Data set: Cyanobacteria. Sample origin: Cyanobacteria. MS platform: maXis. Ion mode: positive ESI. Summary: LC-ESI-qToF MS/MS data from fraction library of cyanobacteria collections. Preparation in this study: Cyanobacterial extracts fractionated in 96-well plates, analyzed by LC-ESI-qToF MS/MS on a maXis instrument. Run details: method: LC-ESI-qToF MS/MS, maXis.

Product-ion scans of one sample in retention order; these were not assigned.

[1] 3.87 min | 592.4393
60-100% at m/z 250.180.
25-60% at m/z 363.263 575.409.
5-25% at m/z 60.897 109.102 124.872 130.046 209.020 222.184 223.187 226.959 251.185 252.205 364.265 391.841 455.226 462.331 463.337 470.963 554.400 575.500 576.418.

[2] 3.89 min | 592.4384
60-100% at m/z 250.179 363.263.
5-25% at m/z 109.102 222.186 244.015 251.187 252.205 257.102 259.135 293.204 301.163 311.244 350.255 364.267 427.164 456.866 462.336 464.156 505.966 575.415 576.422 590.251.

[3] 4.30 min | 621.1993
60-100% at m/z 321.098.
25-60% at m/z 323.098.
5-25% at m/z 285.121 287.119 311.900 322.104 324.096 325.098.
0-5% at m/z 45.983 215.175 301.046 319.218 321.180 325.269 328.154 331.932 369.197 382.825 420.157 485.458 486.869 503.329.

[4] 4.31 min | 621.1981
60-100% at m/z 321.098 323.097.
25-60% at m/z 285.122.
5-25% at m/z 287.120 322.102 324.097 325.093 463.080 546.277.
0-5% at m/z 175.104 206.053 316.242 320.196 333.173 371.207 400.985 435.239 439.843 562.167 574.144 578.066 584.774.

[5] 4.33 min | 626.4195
60-100% at m/z 626.423.
5-25% at m/z 321.093 323.098 324.099 325.088 570.259.
0-5% at m/z 154.134 251.128 259.109 307.226 323.917 326.235 333.231 380.270 397.021 461.270 482.992 532.922 572.200 591.278 617.286 621.005.

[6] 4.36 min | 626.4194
60-100% at m/z 626.424.
0-5% at m/z 90.024 192.150 219.986 226.956 243.141 288.196 303.158 327.138 366.102 379.277 384.220 464.309 477.214 477.274 487.287 490.865 492.880 496.179 514.709 514.854 587.394.

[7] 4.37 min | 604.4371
60-100% at m/z 248.165.
25-60% at m/z 135.081 220.169 361.249.
5-25% at m/z 135.114 164.109 201.886 221.176 249.167 250.172 251.182 351.000 358.281 362.251 363.258 474.280 474.334 475.336 481.790 494.961 499.958 587.419.

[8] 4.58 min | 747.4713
60-100% at m/z 747.478.
0-5% at m/z 118.971 226.954 227.955 303.204 305.133 314.994 363.191 437.205 476.284 477.358 498.154 498.302 499.302 522.297 525.319 539.983 557.370 628.701 638.443 650.106 740.815.

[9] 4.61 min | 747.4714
60-100% at m/z 747.477.
0-5% at m/z 221.077 226.953 233.156 235.136 306.989 336.934 338.234 347.204 422.154 423.189 435.156 437.210 476.289 487.209 516.792 589.089 591.332 606.575 611.565 640.391 718.551.

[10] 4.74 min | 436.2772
60-100% at m/z 436.282.
5-25% at m/z 51.046 216.107 229.961 251.049 297.805 308.165 331.997 357.141 379.054 389.685 434.287.
0-5% at m/z 218.966 265.118 323.093 332.160 345.722 371.229 375.876 384.060 405.681 425.213.

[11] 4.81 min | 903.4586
60-100% at m/z 839.466 903.468.
25-60% at m/z 840.468.
5-25% at m/z 430.924 436.278 712.374 780.565 841.471 888.439 900.057.
0-5% at m/z 323.176 328.161 557.266 619.316 633.305 742.132 768.592 812.504 827.376 834.926 850.297 885.216.

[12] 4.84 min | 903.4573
60-100% at m/z 839.467 903.462.
25-60% at m/z 840.468.
5-25% at m/z 92.060 136.976 175.093 284.103 301.090 320.998 362.119 427.169 496.277 508.277 589.325 656.347 670.375 726.435 769.384 769.419 797.766 841.469 842.484.
